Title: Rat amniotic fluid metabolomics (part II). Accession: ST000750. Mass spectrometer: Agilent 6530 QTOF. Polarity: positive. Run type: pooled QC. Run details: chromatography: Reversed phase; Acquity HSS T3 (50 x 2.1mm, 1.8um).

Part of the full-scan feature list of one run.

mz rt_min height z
214.943 26.24 5.1e3 -
936.005 26.25 2.2e4 1
155.012 26.25 5.4e3 -
167.024 26.25 2.4e4 1
917.989 26.26 6.4e3 1
944.018 26.26 5.0e3 -
922.279 26.27 6.9e3 -
908.014 26.27 4.2e3 -
614.728 26.28 4.8e3 -
735.769 26.28 4.7e3 1
832.896 26.29 1.0e4 -
551.638 26.29 7.2e3 -
796.846 26.32 1.2e4 1
774.852 26.32 5.0e3 1
862.872 26.32 4.8e3 1
846.878 26.33 1.3e4 1
414.399 26.33 7.3e3 -
824.897 26.33 6.9e3 -
807.368 26.33 5.8e3 2
871.876 26.33 5.3e3 -
825.890 26.33 4.9e3 1
422.388 26.33 4.7e3 -
867.866 26.33 4.5e3 1
812.878 26.33 4.4e3 -
442.909 26.33 4.4e3 -
127.958 26.35 7.5e3 -
806.861 26.35 5.9e3 -
455.389 26.35 4.8e3 -
872.882 26.36 4.3e3 -
642.744 26.37 9.7e3 1
844.862 26.37 5.3e3 -
960.015 26.37 3.9e3 -
814.918 26.38 1.1e4 -
789.672 26.40 5.2e3 -
414.311 26.40 4.7e3 -
819.648 26.43 1.1e4 2
435.305 26.45 2.2e4 2
897.636 26.45 1.4e4 1
436.305 26.45 1.1e4 2
867.147 26.45 7.9e3 2
842.140 26.45 5.3e3 2
833.984 26.47 4.5e3 -
468.296 26.48 6.2e3 2
841.640 26.48 5.9e3 -
866.647 26.49 8.0e3 -
908.605 26.49 6.0e3 1
887.610 26.49 3.9e3 -
903.647 26.50 4.7e3 -
870.633 26.52 1.0e4 1
723.580 26.54 7.3e3 2
668.594 26.55 2.1e4 1
919.736 26.55 1.3e4 1
612.559 26.56 1.8e4 1
848.650 26.56 5.5e3 1
313.273 26.56 4.9e3 1
339.290 26.57 4.6e3 1
680.485 26.57 4.5e3 -
651.449 26.57 4.0e3 1
669.454 26.57 3.9e3 -
317.243 26.58 2.1e4 2
679.485 26.58 9.6e3 1
626.573 26.58 7.9e3 1
614.521 26.58 4.1e3 -
640.589 26.59 1.5e4 1
633.488 26.59 5.5e3 1
727.565 26.61 8.2e3 1
127.980 26.61 5.4e3 -
703.567 26.62 4.2e3 1
99.970 26.63 2.1e4 -
741.598 26.63 8.5e3 1
667.529 26.64 1.3e4 -
905.752 26.64 6.2e3 1
743.567 26.64 5.2e3 -
701.550 26.64 4.4e3 1
941.720 26.64 4.3e3 1
431.803 26.65 5.6e3 2
918.725 26.65 4.7e3 -
824.666 26.65 1.7e4 1
721.578 26.66 4.6e3 1
944.740 26.66 4.3e3 1
144.977 26.66 4.0e3 -
816.661 26.67 5.1e3 -
101.965 26.68 9.3e3 -
127.967 26.68 6.9e3 -
185.109 26.68 4.0e3 -
846.633 26.69 2.6e4 1
839.643 26.69 5.0e3 -
893.650 26.70 5.1e3 1
838.645 26.71 1.1e4 -
903.649 26.71 5.2e3 1
908.611 26.71 4.3e3 -
435.305 26.72 1.1e4 2
832.651 26.72 1.0e4 2
897.639 26.72 9.3e3 1
436.308 26.73 6.5e3 2
822.634 26.76 5.1e3 -
745.573 26.80 4.7e3 1
920.729 26.80 3.9e3 -
872.650 26.81 1.8e4 1
917.720 26.81 9.6e3 1
905.749 26.81 4.8e3 1
735.579 26.82 1.2e4 1
743.563 26.82 1.1e4 -
893.721 26.82 5.1e3 -
444.812 26.84 5.6e3 2
851.669 26.85 1.4e4 1
127.957 26.85 7.6e3 -
127.982 26.85 5.4e3 -
850.670 26.85 2.6e4 1
744.567 26.85 6.6e3 -
652.588 26.85 5.8e3 1
907.726 26.85 4.8e3 -
839.689 26.85 4.3e3 1
330.250 26.86 1.7e4 2
638.572 26.86 1.2e4 1
339.290 26.86 5.3e3 1
764.175 26.86 4.7e3 -
603.536 26.88 1.8e4 1
666.603 26.88 1.1e4 -
763.179 26.88 6.8e3 1
874.667 26.88 6.3e3 1
705.501 26.88 5.7e3 1
701.538 26.88 4.5e3 -
827.698 26.89 1.7e4 1
725.549 26.89 8.8e3 1
667.546 26.90 1.5e4 -
668.539 26.90 7.4e3 1
849.675 26.90 5.4e3 -
693.543 26.90 8.5e3 1
433.326 26.90 6.6e3 1
759.559 26.92 4.1e3 -
167.065 26.95 5.1e3 -
370.356 26.95 4.0e3 -
734.645 26.95 6.3e3 -
826.669 26.95 4.5e3 -
127.957 26.98 8.0e3 -
145.955 26.99 2.2e4 -
140.995 27.00 1.8e4 -
801.685 27.00 2.7e4 1
823.672 27.00 1.9e4 -
427.326 27.00 4.8e3 -
186.982 27.02 2.2e4 -
420.320 27.02 1.5e4 2
943.737 27.02 8.2e3 -
815.699 27.03 8.5e3 1
837.679 27.03 4.8e3 1
656.597 27.05 6.8e3 1
631.528 27.06 5.6e3 1
369.353 27.08 1.3e4 -
710.646 27.08 6.6e3 -
156.986 27.10 3.9e3 -
688.573 27.10 2.9e4 1
169.985 27.10 6.1e3 -
944.741 27.11 6.3e3 -
135.927 27.12 4.4e3 -
176.953 27.15 7.7e3 -
98.962 27.15 4.9e3 -
214.918 27.16 5.3e3 -
133.930 27.19 6.3e3 -
752.571 27.20 6.0e3 1
759.562 27.20 5.1e3 1
834.680 27.20 5.0e3 -
899.674 27.21 5.4e3 1
876.685 27.22 1.6e4 -
907.745 27.22 4.1e3 -
878.691 27.22 4.0e3 1
457.819 27.23 8.5e3 2
877.688 27.25 9.5e3 -
898.670 27.25 8.9e3 -
127.963 27.28 8.6e3 -
669.545 27.29 1.6e4 1
631.528 27.29 1.3e4 1
174.957 27.30 1.2e4 -
937.745 27.32 4.2e3 1
167.013 27.34 2.5e4 -
644.595 27.34 7.4e3 1
158.012 27.35 6.5e3 -
74.097 27.35 3.9e3 -
211.933 27.35 4.6e3 -
188.977 27.36 4.3e3 -
573.429 27.38 2.7e4 1
574.432 27.38 1.2e4 1
413.268 27.38 1.0e4 -
671.574 27.38 7.3e3 -
155.003 27.38 5.5e3 -
852.684 27.38 3.9e3 1
127.981 27.40 6.1e3 -
751.568 27.44 1.1e4 -
127.965 27.45 8.3e3 -
869.721 27.48 4.0e3 1
185.111 27.49 4.4e3 -
127.956 27.55 8.7e3 -
907.758 27.55 3.9e3 -
167.066 27.57 5.8e3 -
957.719 27.60 3.9e3 -
182.972 27.62 4.0e3 -
717.546 27.63 4.5e3 1
127.957 27.67 8.2e3 -
745.617 27.68 4.2e3 1
743.560 27.69 1.1e4 -
138.972 27.69 4.1e3 -
933.720 27.73 4.3e3 1
710.645 27.74 9.8e3 -
127.965 27.74 8.0e3 -
711.640 27.75 5.8e3 -
619.529 27.76 3.0e4 1
815.701 27.78 2.7e4 1
837.683 27.78 1.7e4 1
427.327 27.79 2.0e4 2
920.740 27.80 6.1e3 -
428.330 27.80 4.0e3 2
127.957 27.84 8.1e3 -
744.563 27.85 6.2e3 -
670.612 27.88 3.0e4 1
648.628 27.88 4.3e3 1
142.991 27.91 7.3e3 -
167.063 27.92 5.8e3 -
127.965 27.96 8.3e3 -
959.731 28.00 5.2e3 -
185.111 28.05 4.2e3 -
628.602 28.06 7.1e3 1
167.067 28.08 5.7e3 -
684.629 28.09 4.9e3 1
821.664 28.11 1.1e4 1
896.741 28.12 1.7e4 -
331.258 28.15 7.7e3 2
159.983 28.15 4.1e3 -
897.742 28.17 6.1e3 -
127.956 28.18 8.5e3 -
895.738 28.19 2.7e4 -
741.553 28.19 4.0e3 1
701.552 28.21 3.9e3 -
658.612 28.23 5.8e3 1
185.111 28.25 4.3e3 -
445.820 28.27 4.1e3 2
852.686 28.28 4.8e3 1
874.686 28.28 4.5e3 1
945.747 28.29 4.3e3 -
654.618 28.30 6.9e3 1
127.981 28.36 5.8e3 -
935.731 28.36 3.8e3 1
167.065 28.38 5.3e3 -
923.718 28.41 4.3e3 -
92.474 28.41 4.2e3 -
901.688 28.43 4.9e3 -
878.701 28.45 1.1e4 1
458.828 28.46 9.8e3 2
900.686 28.46 8.5e3 -
173.962 28.46 4.3e3 -
671.567 28.48 1.2e4 -
672.573 28.52 5.7e3 -
127.966 28.55 7.3e3 -
167.067 28.55 5.7e3 -
144.979 28.56 4.2e3 -
673.578 28.57 5.8e3 -
873.694 28.61 4.3e3 -
127.982 28.62 5.7e3 -
188.918 28.63 6.7e3 -
141.962 28.69 8.0e3 -
725.551 28.70 5.7e3 -
921.750 28.71 5.4e3 1
728.569 28.71 9.9e3 1
725.740 28.74 5.3e3 -
896.990 28.74 4.0e3 -
743.756 28.75 1.5e4 1
728.759 28.75 9.9e3 -
821.884 28.81 4.6e3 1
960.004 28.84 4.7e3 -
873.935 28.84 4.3e3 -
127.958 28.89 7.8e3 -
935.994 28.99 4.6e3 -
127.983 29.01 5.4e3 -
717.786 29.01 8.7e3 1
127.982 29.11 6.1e3 -
685.716 29.12 4.9e3 1
613.610 29.17 1.4e4 1
144.986 29.21 4.0e3 -
703.746 29.22 5.4e3 1
672.796 29.23 1.9e4 1
167.076 29.30 5.8e3 -
962.016 29.39 5.2e3 -
167.074 29.43 6.1e3 -
924.005 29.43 5.3e3 -
144.984 29.47 3.9e3 -
892.956 29.48 3.9e3 -
923.014 29.52 1.2e4 -
167.078 29.52 6.4e3 -
840.907 29.53 3.9e3 -
839.902 29.56 6.8e3 -
881.938 29.57 6.3e3 1
727.754 29.59 6.2e3 -
167.076 29.69 5.6e3 -
185.128 29.70 4.6e3 -
167.078 29.84 6.2e3 -
127.969 29.86 7.1e3 -
